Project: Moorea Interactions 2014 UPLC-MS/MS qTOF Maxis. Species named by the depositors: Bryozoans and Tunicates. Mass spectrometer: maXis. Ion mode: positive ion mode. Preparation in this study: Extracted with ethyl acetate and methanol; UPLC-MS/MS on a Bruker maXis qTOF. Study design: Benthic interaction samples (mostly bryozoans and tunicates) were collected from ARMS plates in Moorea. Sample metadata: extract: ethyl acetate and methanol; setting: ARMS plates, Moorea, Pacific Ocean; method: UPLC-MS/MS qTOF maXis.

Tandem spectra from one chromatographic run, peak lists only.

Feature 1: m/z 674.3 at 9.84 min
abundant (20-100%)	674.3 / 672.4 / 670.3 / 669.3 / 598.5 / 518.6 / 517.6 / 499.6 / 318.7 / 261.8

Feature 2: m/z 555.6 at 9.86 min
abundant (20-100%)	555.6 / 311.8 / 310.8 / 282.8
less abundant (5-20%)	555.6 / 553.7 / 553.6 / 552.6 / 283.8 / 269.8

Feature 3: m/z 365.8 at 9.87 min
abundant (20-100%)	293.7 / 265.8 / 224.7 / 222.8 / 191.2 / 146.9 / 132.9 / 110.9 / 108.9 / 106.9

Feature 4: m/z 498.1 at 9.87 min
abundant (20-100%)	226.6 / 158.7
less abundant (5-20%)	494.6 / 494.5 / 376.6 / 202.8 / 196.8 / 178.8 / 176.8 / 81.4

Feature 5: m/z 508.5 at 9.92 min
abundant (20-100%)	508.5 / 506.5 / 505.5 / 504.5 / 469.6 / 396.6 / 370.6 / 158.7 / 107.8
less abundant (5-20%)	278.7

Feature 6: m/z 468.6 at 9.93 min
abundant (20-100%)	468.6 / 468.6 / 466.6 / 466.6 / 430.7 / 328.6 / 171.8 / 156.9 / 126.2 / 78.1

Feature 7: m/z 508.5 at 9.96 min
abundant (20-100%)	508.5 / 396.6
less abundant (5-20%)	508.5 / 506.5 / 504.6 / 468.6 / 399.6 / 384.7 / 334.6 / 284.7

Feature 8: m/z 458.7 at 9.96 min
abundant (20-100%)	458.7 / 458.6 / 458.5 / 456.1 / 392.6 / 251.5 / 233.3 / 188.7 / 70.9 / 65.2

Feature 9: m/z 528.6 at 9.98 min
abundant (20-100%)	528.6
less abundant (5-20%)	528.7 / 526.6 / 510.5 / 503.4 / 497.0 / 460.6 / 413.8 / 282.8 / 226.6

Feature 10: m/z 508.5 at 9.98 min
abundant (20-100%)	508.5 / 396.6
less abundant (5-20%)	508.5 / 508.4 / 506.5 / 505.5 / 504.5 / 468.6 / 264.7 / 243.7

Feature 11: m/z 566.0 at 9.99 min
abundant (20-100%)	565.6 / 562.4 / 226.6 / 158.7
less abundant (5-20%)	562.5 / 428.5 / 334.8 / 326.7 / 322.7 / 227.9

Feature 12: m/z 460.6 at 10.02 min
abundant (20-100%)	460.6 / 460.5 / 458.6 / 458.6 / 440.6 / 359.7 / 296.8 / 236.7 / 190.7 / 58.4

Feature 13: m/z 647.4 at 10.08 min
abundant (20-100%)	647.4 / 645.5 / 645.4 / 535.5 / 517.5 / 406.6 / 351.6 / 349.6 / 303.7 / 285.7

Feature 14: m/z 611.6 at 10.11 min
abundant (20-100%)	611.6 / 611.4 / 609.5 / 355.8 / 311.8 / 310.8 / 238.7
less abundant (5-20%)	611.3 / 220.7 / 198.8

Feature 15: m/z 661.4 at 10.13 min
abundant (20-100%)	661.4 / 658.4 / 658.3
less abundant (5-20%)	659.4 / 659.4 / 658.3 / 657.4 / 240.7 / 226.6 / 182.8

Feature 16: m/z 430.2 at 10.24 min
abundant (20-100%)	430.6 / 428.6 / 378.2 / 288.8 / 270.7 / 160.7 / 158.7 / 139.8 / 129.4 / 54.5

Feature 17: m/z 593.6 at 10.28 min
abundant (20-100%)	593.6 / 591.5 / 590.5 / 337.8 / 282.8
less abundant (5-20%)	568.6 / 283.8 / 160.8 / 139.8 / 111.9

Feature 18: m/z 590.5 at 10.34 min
abundant (20-100%)	590.4 / 588.5 / 588.5 / 587.5 / 586.5 / 498.5 / 484.5 / 337.8 / 284.8 / 282.8

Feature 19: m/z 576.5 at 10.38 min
abundant (20-100%)	576.5 / 574.6 / 574.5 / 572.6 / 572.5 / 268.8 / 224.7 / 206.8 / 170.8 / 112.5

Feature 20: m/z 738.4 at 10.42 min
abundant (20-100%)	738.3 / 736.3 / 734.3 / 574.5 / 491.5 / 307.6 / 268.6 / 250.7 / 89.5 / 75.8

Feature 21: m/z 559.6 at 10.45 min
abundant (20-100%)	556.6 / 555.6 / 492.6 / 366.1 / 283.8 / 257.8 / 158.9 / 149.1 / 133.0 / 109.5

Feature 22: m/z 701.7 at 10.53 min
abundant (20-100%)	698.5 / 362.3 / 226.6
less abundant (5-20%)	701.4 / 701.4 / 699.4 / 698.6 / 476.5 / 430.2 / 158.7

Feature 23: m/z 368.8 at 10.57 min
abundant (20-100%)	366.7 / 309.6 / 195.9 / 160.9 / 148.9 / 146.9 / 134.9 / 122.9 / 118.9 / 108.9

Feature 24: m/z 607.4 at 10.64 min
abundant (20-100%)	607.4 / 605.6 / 474.6
less abundant (5-20%)	603.5 / 432.6 / 378.7 / 260.8 / 250.7 / 220.8 / 126.8

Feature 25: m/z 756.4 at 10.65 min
abundant (20-100%)	756.4 / 364.7 / 319.6
less abundant (5-20%)	754.5 / 754.4 / 331.7 / 316.0 / 240.0 / 200.8 / 192.8

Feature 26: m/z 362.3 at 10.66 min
abundant (20-100%)	360.7 / 360.6 / 328.7 / 316.7 / 294.7 / 262.8 / 262.7 / 158.7 / 144.9 / 122.8

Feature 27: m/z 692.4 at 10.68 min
abundant (20-100%)	692.4 / 690.4 / 688.4 / 601.6 / 532.6 / 394.5 / 324.8 / 226.6 / 166.2 / 135.9

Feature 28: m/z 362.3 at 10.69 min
abundant (20-100%)	362.7 / 362.6 / 360.7 / 360.6 / 292.7 / 272.7 / 158.7 / 146.8 / 144.8 / 90.8

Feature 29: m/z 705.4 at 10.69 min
abundant (20-100%)	705.4 / 702.4 / 613.9 / 593.4 / 362.3 / 226.6 / 194.7 / 152.8 / 122.9 / 122.9

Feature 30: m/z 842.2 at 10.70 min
abundant (20-100%)	842.3 / 618.3 / 562.3 / 226.6
less abundant (5-20%)	842.4 / 840.4 / 640.5 / 563.3 / 312.7 / 203.6

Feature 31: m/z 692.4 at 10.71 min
abundant (20-100%)	692.4
less abundant (5-20%)	690.4 / 653.6 / 589.6 / 438.6 / 226.6 / 216.6 / 164.8 / 135.9 / 118.9

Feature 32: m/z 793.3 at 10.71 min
abundant (20-100%)	790.3 / 183.8
less abundant (5-20%)	793.3 / 502.1 / 380.3 / 376.7 / 355.6 / 275.6 / 194.7 / 184.8

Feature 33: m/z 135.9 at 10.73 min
abundant (20-100%)	120.9 / 119.9 / 119.9 / 107.9 / 105.9 / 51.2
less abundant (5-20%)	121.6 / 121.5 / 121.4 / 121.2

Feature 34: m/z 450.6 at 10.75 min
abundant (20-100%)	450.6 / 450.5 / 447.6 / 384.6 / 210.8 / 188.7 / 162.7 / 161.8 / 116.8 / 108.9

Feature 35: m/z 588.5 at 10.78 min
abundant (20-100%)	588.5 / 586.6 / 586.6 / 586.5 / 584.6 / 476.5 / 451.6 / 450.6
less abundant (5-20%)	584.5 / 335.7

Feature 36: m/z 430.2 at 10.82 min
abundant (20-100%)	430.6 / 303.8 / 226.6 / 211.8 / 158.7
less abundant (5-20%)	400.6 / 310.7 / 224.8 / 121.2 / 78.7

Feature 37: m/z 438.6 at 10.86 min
abundant (20-100%)	436.5 / 370.6 / 356.6 / 324.6 / 322.7 / 191.0 / 132.9 / 125.9 / 122.8 / 48.9

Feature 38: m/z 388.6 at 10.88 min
abundant (20-100%)	388.7 / 388.6 / 388.6 / 386.6 / 320.5 / 272.7 / 254.7 / 208.8 / 178.7
less abundant (5-20%)	280.7

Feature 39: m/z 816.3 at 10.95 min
abundant (20-100%)	816.3 / 816.2 / 814.4 / 812.3 / 751.3 / 750.3 / 746.3 / 362.3 / 352.6 / 296.6

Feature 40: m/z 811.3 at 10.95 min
abundant (20-100%)	811.3 / 807.2 / 625.5 / 464.5 / 353.6 / 352.6 / 296.6 / 278.6 / 226.6 / 64.3

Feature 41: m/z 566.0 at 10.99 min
abundant (20-100%)	562.5 / 311.8 / 310.8 / 284.8 / 283.8 / 226.6 / 158.7
less abundant (5-20%)	563.5 / 311.8 / 282.8

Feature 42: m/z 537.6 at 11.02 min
abundant (20-100%)	281.8 / 263.8 / 251.9
less abundant (5-20%)	361.7 / 265.8 / 264.8 / 252.7 / 249.8 / 158.7 / 119.2

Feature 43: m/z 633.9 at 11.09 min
abundant (20-100%)	226.6 / 158.7
less abundant (5-20%)	631.5 / 630.5 / 630.4 / 629.5 / 216.5 / 192.8 / 147.8 / 101.9

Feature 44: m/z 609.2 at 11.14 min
abundant (20-100%)	606.4 / 355.5 / 354.5 / 310.8 / 298.6 / 284.6 / 283.8 / 282.8 / 238.7 / 220.7

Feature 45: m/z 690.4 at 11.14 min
abundant (20-100%)	690.4 / 688.5 / 688.4 / 686.3 / 685.9 / 652.4 / 460.6 / 324.7 / 236.7 / 98.9

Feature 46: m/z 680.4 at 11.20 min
abundant (20-100%)	678.4 / 676.5 / 557.6 / 252.7 / 234.7 / 226.6 / 209.7 / 208.8 / 181.8 / 180.8

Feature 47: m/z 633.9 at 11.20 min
abundant (20-100%)	226.6 / 158.7
less abundant (5-20%)	631.5 / 630.6 / 630.5 / 630.5 / 630.4 / 629.6 / 629.4 / 223.6

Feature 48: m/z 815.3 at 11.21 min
abundant (20-100%)	815.3 / 813.4 / 813.3 / 812.3 / 756.4 / 278.6 / 226.6 / 199.0 / 158.7 / 94.5

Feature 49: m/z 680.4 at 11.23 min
abundant (20-100%)	678.4 / 541.6 / 252.7 / 234.7 / 210.7 / 209.7 / 208.7 / 190.8 / 180.8
less abundant (5-20%)	550.4

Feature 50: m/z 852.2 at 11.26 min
abundant (20-100%)	852.3 / 852.2 / 848.2 / 784.4 / 649.5 / 504.0 / 495.3 / 446.2 / 226.6 / 158.7

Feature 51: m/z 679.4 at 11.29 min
abundant (20-100%)	663.3 / 662.3 / 607.4 / 606.4 / 581.2 / 551.4 / 550.4 / 494.4 / 458.5 / 252.6

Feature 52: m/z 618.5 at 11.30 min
abundant (20-100%)	618.5
less abundant (5-20%)	618.7 / 616.5 / 616.4 / 615.5 / 614.5 / 614.4 / 571.2 / 226.6 / 218.2

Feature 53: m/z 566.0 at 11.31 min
abundant (20-100%)	562.4 / 226.6 / 158.7
less abundant (5-20%)	565.7 / 563.4 / 562.5 / 561.9 / 310.8 / 252.7 / 134.9

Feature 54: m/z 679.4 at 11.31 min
abundant (20-100%)	663.4 / 662.4 / 607.4 / 606.4 / 551.4 / 550.4
less abundant (5-20%)	676.3 / 494.4 / 252.7 / 226.6

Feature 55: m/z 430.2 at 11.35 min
abundant (20-100%)	430.6 / 428.6 / 427.6 / 372.6 / 370.7 / 226.6 / 158.7 / 132.9 / 91.8 / 55.3

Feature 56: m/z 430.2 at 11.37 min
abundant (20-100%)	430.6 / 373.6 / 234.8 / 226.6 / 172.7 / 158.7 / 90.8
less abundant (5-20%)	428.6 / 216.8 / 68.3

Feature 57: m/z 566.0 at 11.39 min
abundant (20-100%)	362.3 / 226.6
less abundant (5-20%)	564.5 / 563.5 / 562.6 / 562.6 / 562.5 / 430.2 / 294.5 / 158.7

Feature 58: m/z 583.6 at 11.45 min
abundant (20-100%)	583.6 / 581.6 / 310.8 / 282.8 / 226.6
less abundant (5-20%)	311.8 / 311.8 / 269.8 / 176.8 / 166.9

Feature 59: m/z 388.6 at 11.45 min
abundant (20-100%)	388.6 / 388.5 / 386.6 / 386.6 / 332.7 / 301.6 / 276.7 / 216.7 / 202.9 / 197.1

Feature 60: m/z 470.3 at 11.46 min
abundant (20-100%)	468.5 / 466.5 / 436.7 / 396.5 / 188.9 / 173.8 / 171.8 / 138.8 / 128.9 / 115.9
